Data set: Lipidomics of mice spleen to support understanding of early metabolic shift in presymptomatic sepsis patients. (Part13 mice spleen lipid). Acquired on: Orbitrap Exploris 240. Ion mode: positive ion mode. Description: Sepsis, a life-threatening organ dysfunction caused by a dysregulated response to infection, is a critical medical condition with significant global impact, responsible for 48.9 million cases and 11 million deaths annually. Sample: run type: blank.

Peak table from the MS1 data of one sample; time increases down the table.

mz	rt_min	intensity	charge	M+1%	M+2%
701.192	10.41	5.3e4	-	-	-
965.715	10.41	4.9e4	2	88	-
780.571	10.43	5.6e4	-	-	-
726.532	10.43	4.6e4	-	-	-
571.430	10.44	5.1e4	-	-	-
801.585	10.44	4.9e4	-	-	-
298.878	10.45	5.0e4	-	-	-
669.622	10.46	6.3e4	-	-	-
810.602	10.46	5.7e4	-	-	-
764.974	10.47	5.2e4	-	-	-
745.548	10.47	5.1e4	-	-	-
836.958	10.49	5.1e4	-	-	-
668.619	10.52	1.5e5	-	-	-
1028.319	10.52	9.1e4	1	64	-
521.829	10.52	6.9e4	-	-	-
759.901	10.52	6.1e4	-	-	-
776.576	10.53	6.5e4	-	-	-
753.563	10.53	6.1e4	-	-	-
1054.351	10.54	7.4e4	1	83	75
701.526	10.54	6.6e4	-	-	-
811.102	10.54	6.2e4	-	-	-
637.469	10.54	4.7e4	2	73	-
274.975	10.54	4.6e4	-	-	-
1026.319	10.55	9.8e4	1	100	-
707.495	10.55	7.0e4	-	-	-
740.221	10.55	5.7e4	3	120	-
868.644	10.55	5.5e4	2	82	-
687.443	10.55	4.7e4	-	-	-
750.558	10.56	2.1e5	1	51	-
765.578	10.56	1.6e5	-	-	-
774.564	10.56	7.9e4	-	-	-
721.507	10.57	7.3e4	-	-	-
617.385	10.57	5.4e4	2	63	-
1398.990	10.57	5.1e4	-	-	-
701.407	10.58	2.0e5	1	42	17
706.495	10.58	1.2e5	-	-	-
832.604	10.58	5.7e4	-	-	-
789.577	10.58	5.7e4	-	-	-
759.567	10.59	1.0e5	-	-	-
425.915	10.59	6.2e4	-	-	-
535.837	10.59	5.1e4	-	-	-
856.637	10.60	4.7e4	-	-	-
601.374	10.61	5.7e4	2	51	-
1399.994	10.61	5.5e4	1	71	-
752.563	10.63	9.3e4	-	-	-
682.180	10.63	5.3e4	-	-	-
477.803	10.63	4.7e4	-	-	-
418.880	10.64	9.3e4	-	-	-
966.219	10.64	6.2e4	-	-	-
724.536	10.65	9.8e4	-	-	-
334.915	10.65	5.5e4	-	-	-
701.860	10.65	5.0e4	-	-	-
366.866	10.66	5.1e4	-	-	-
537.535	10.68	1.1e5	-	-	-
610.625	10.68	8.7e4	1	47	-
798.262	10.68	5.9e4	-	-	-
894.999	10.68	4.8e4	-	-	-
745.548	10.70	6.3e4	-	-	-
628.464	10.71	5.1e4	-	-	-
739.887	10.74	5.6e4	-	-	-
274.975	10.74	4.6e4	-	-	-
817.942	10.78	5.1e4	-	-	-
357.927	10.79	6.1e4	-	-	-
681.845	10.82	4.9e4	-	-	-
217.105	10.84	6.5e4	-	-	-
721.207	10.85	4.7e4	-	-	-
778.583	11.01	5.1e4	-	-	-
762.560	11.07	6.5e4	-	-	-
803.588	11.07	5.2e4	-	-	-
662.497	11.11	5.6e4	-	-	-
779.248	11.13	5.2e4	-	-	-
740.221	11.16	6.3e4	-	-	-
753.561	11.17	5.3e4	-	-	-
862.250	11.20	5.0e4	-	-	-
662.832	11.20	4.8e4	-	-	-
818.595	11.22	5.0e4	-	-	-
733.548	11.24	4.7e4	-	-	-
789.576	11.50	5.8e4	-	-	-
856.305	11.66	4.7e4	-	-	-
799.591	11.78	5.3e4	-	-	-
701.192	11.82	5.0e4	-	-	-
408.851	11.82	4.8e4	-	-	-
803.590	11.86	4.9e4	-	-	-
779.247	11.93	5.1e4	-	-	-
734.526	12.04	4.6e4	-	-	-
803.590	12.10	5.2e4	-	-	-
908.237	12.21	5.7e4	1	82	-
760.549	12.26	5.6e4	-	-	-
811.605	12.26	4.7e4	-	-	-
340.863	12.34	6.4e4	-	-	-
772.567	12.34	5.4e4	-	-	-
778.582	12.41	5.2e4	-	-	-
379.014	12.48	5.1e4	-	-	-
772.567	12.48	4.8e4	-	-	-
743.546	12.54	4.7e4	-	-	-
721.207	12.55	4.8e4	-	-	-
892.298	12.59	1.2e5	1	90	-
909.239	12.64	5.8e4	-	-	-
908.238	12.69	6.8e4	-	-	-
910.238	12.71	5.0e4	-	-	-
